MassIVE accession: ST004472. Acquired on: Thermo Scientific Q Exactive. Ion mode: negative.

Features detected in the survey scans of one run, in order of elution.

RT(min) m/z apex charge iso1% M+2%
2.67 401.094 2.7e5 - - -
2.67 449.060 2.6e5 1 24 -
2.67 93.001 2.6e5 - - -
2.67 281.106 2.3e5 - - -
2.67 317.072 1.5e5 - - -
2.67 253.144 1.4e5 - - -
2.67 210.931 1.2e5 - - -
2.67 267.054 1.2e5 - - -
2.67 93.019 1.1e5 - - -
2.67 188.035 9.4e4 - - -
2.67 200.093 8.9e4 - - -
2.67 156.103 7.8e4 - - -
2.67 581.049 7.8e4 - - -
2.67 362.186 6.5e4 - - -
2.67 505.051 6.4e4 - - -
2.67 249.051 5.3e4 - - -
2.67 197.093 5.2e4 - - -
2.67 341.073 4.9e4 - - -
2.68 110.976 4.5e5 - - -
2.68 179.035 3.8e5 - - -
2.68 208.934 2.6e5 - - -
2.68 521.082 2.0e5 1 51 -
2.68 167.020 1.7e5 - - -
2.68 92.021 1.6e5 - - -
2.68 501.416 1.5e5 1 36 -
2.68 91.957 1.5e5 - - -
2.68 498.274 1.3e5 - - -
2.68 507.084 1.3e5 - - -
2.68 394.332 1.3e5 - - -
2.68 369.051 1.1e5 - - -
2.68 467.244 8.4e4 - - -
2.68 224.165 7.6e4 - - -
2.68 235.181 7.5e4 - - -
2.68 136.040 7.0e4 - - -
2.69 283.416 4.3e5 1 17 -
2.69 389.076 3.2e5 - - -
2.69 421.308 3.1e5 - - -
2.69 211.134 3.0e5 1 25 -
2.69 473.384 3.0e5 - - -
2.69 301.023 2.5e5 - - -
2.69 416.022 1.9e5 - - -
2.69 431.032 1.9e5 - - -
2.69 423.305 1.5e5 - - -
2.69 403.091 1.3e5 - - -
2.69 80.940 1.2e5 - - -
2.69 78.941 1.1e5 - - -
2.69 116.921 1.0e5 - - -
2.69 302.165 9.7e4 - - -
2.69 420.250 8.4e4 - - -
2.69 448.328 8.2e4 - - -
2.69 122.976 7.8e4 - - -
2.69 165.894 5.3e4 - - -
2.70 456.169 3.1e5 - - -
2.70 716.612 2.6e5 - - -
2.70 454.171 2.6e5 - - -
2.70 539.251 2.5e5 - - -
2.70 395.284 2.5e5 - - -
2.70 457.226 1.9e5 - - -
2.70 250.002 1.5e5 - - -
2.70 271.228 1.5e5 - - -
2.70 242.103 5.3e4 - - -
2.70 77.453 4.5e4 - - -
2.70 135.031 4.5e4 - - -
2.71 300.026 3.3e5 - - -
2.71 404.301 3.0e5 - - -
2.71 393.030 1.1e5 - - -
2.71 524.144 1.0e5 - - -
2.72 226.025 4.0e5 - - -
2.72 515.431 3.0e5 1 36 -
2.72 130.944 2.0e5 - - -
2.72 597.367 2.0e5 - - -
2.72 431.337 1.7e5 - - -
2.72 110.958 1.6e5 - - -
2.72 91.020 1.6e5 - - -
2.72 136.991 1.4e5 - - -
2.72 92.050 1.4e5 - - -
2.72 393.528 1.3e5 - - -
2.73 521.170 4.6e5 1 25 -
2.73 413.018 3.4e5 - - -
2.73 267.090 3.1e5 - - -
2.73 194.044 2.3e5 - - -
2.73 569.336 2.2e5 - - -
2.73 722.598 2.0e5 - - -
2.73 667.189 2.0e5 - - -
2.73 117.034 1.5e5 - - -
2.73 96.977 1.3e5 - - -
2.73 120.016 1.2e5 - - -
2.73 284.114 1.2e5 - - -
2.73 119.976 7.2e4 - - -
2.74 418.050 4.7e5 - - -
2.74 487.400 4.2e5 1 33 -
2.74 243.053 4.2e5 - - -
2.74 330.273 4.1e5 - - -
2.74 663.368 3.2e5 1 44 -
2.74 396.086 3.1e5 - - -
2.74 479.126 2.6e5 - - -
2.74 164.035 2.2e5 - - -
2.74 100.737 2.0e5 - - -
2.74 253.075 1.6e5 - - -
2.74 393.027 1.3e5 - - -
2.74 240.937 1.2e5 - - -
2.74 74.007 6.1e4 - - -
2.74 100.933 5.7e4 - - -
2.74 185.082 5.0e4 - - -
2.75 265.075 4.7e5 - - -
2.75 269.248 3.8e5 - - -
2.75 694.567 3.7e5 - - -
2.75 415.016 3.1e5 - - -
2.75 372.275 2.7e5 - - -
2.75 300.030 1.7e5 - - -
2.75 497.126 1.4e5 - - -
2.75 791.552 1.3e5 - - -
2.75 80.940 7.3e4 - - -
2.75 352.213 5.8e4 - - -
2.75 180.041 5.8e4 - - -
2.75 80.894 5.8e4 - - -
2.75 436.244 5.2e4 - - -
2.75 82.497 4.5e4 - - -
2.76 376.271 4.5e5 - - -
2.76 666.536 3.8e5 - - -
2.76 400.306 2.4e5 - - -
2.76 137.986 1.8e5 - - -
2.76 393.525 1.6e5 - - -
2.76 75.145 1.1e5 - - -
2.76 203.082 1.1e5 - - -
2.76 300.080 1.0e5 - - -
2.76 72.009 1.0e5 - - -
2.76 97.450 6.4e4 - - -
2.76 135.945 5.6e4 - - -
2.77 222.921 4.7e5 - - -
2.77 373.260 4.6e5 - - -
2.77 116.928 3.6e5 - - -
2.77 432.304 3.2e5 - - -
2.77 371.281 2.5e5 1 34 54
2.77 429.194 2.1e5 - - -
2.77 410.199 1.6e5 - - -
2.77 206.009 1.4e5 - - -
2.77 523.150 1.3e5 - - -
2.77 417.410 7.0e4 - - -
2.77 301.077 6.3e4 - - -
2.77 256.105 5.9e4 - - -
2.77 512.267 5.3e4 - - -
2.78 76.970 4.3e5 - - -
2.78 297.243 3.9e5 1 22 -
2.78 418.055 3.5e5 - - -
2.78 409.254 1.5e5 - - -
2.78 215.015 1.5e5 - - -
2.78 357.014 1.4e5 - - -
2.78 199.134 1.3e5 - - -
2.78 123.902 1.1e5 - - -
2.78 241.217 1.1e5 - - -
2.78 132.082 1.0e5 - - -
2.78 405.313 6.3e4 - - -
2.78 77.934 5.2e4 - - -
2.78 135.012 4.3e4 - - -
2.79 412.343 1.4e5 - - -
2.79 248.973 1.4e5 - - -
2.79 227.022 1.4e5 - - -
2.79 335.098 9.4e4 - - -
2.79 391.544 9.0e4 - - -
2.79 365.469 8.6e4 - - -
2.80 407.256 3.5e5 - - -
2.80 389.210 2.2e5 - - -
2.80 163.076 1.4e5 - - -
2.80 751.459 1.2e5 - - -
2.80 421.309 1.1e5 - - -
2.80 779.490 1.1e5 - - -
2.80 352.322 1.0e5 - - -
2.80 127.003 9.5e4 - - -
2.80 169.087 8.6e4 - - -
2.81 434.275 1.1e5 - - -
2.81 132.868 8.5e4 - - -
2.81 167.836 7.5e4 - - -
2.81 743.473 2.8e5 1 50 -
2.81 375.025 1.8e5 - - -
2.81 771.505 1.7e5 1 59 -
2.81 133.066 1.7e5 - - -
2.81 389.211 1.6e5 - - -
2.81 149.060 1.1e5 - - -
2.81 316.057 9.0e4 - - -
2.81 122.976 7.1e4 - - -
2.82 333.228 2.7e5 - - -
2.82 511.219 2.1e5 - - -
2.82 165.055 2.1e5 - - -
2.82 461.348 1.6e5 - - -
2.82 443.223 1.3e5 - - -
2.82 476.192 1.3e5 - - -
2.82 433.011 1.1e5 - - -
2.82 495.120 9.9e4 - - -
2.82 138.056 9.5e4 - - -
2.82 493.123 9.4e4 - - -
2.82 224.056 8.5e4 - - -
2.82 473.545 7.7e4 - - -
2.82 213.149 6.9e4 - - -
2.82 163.015 6.5e4 - - -
2.82 361.478 6.3e4 - - -
2.82 510.223 6.2e4 - - -
2.83 172.958 4.6e5 - - -
2.83 208.934 3.3e5 - - -
2.83 470.242 1.8e5 - - -
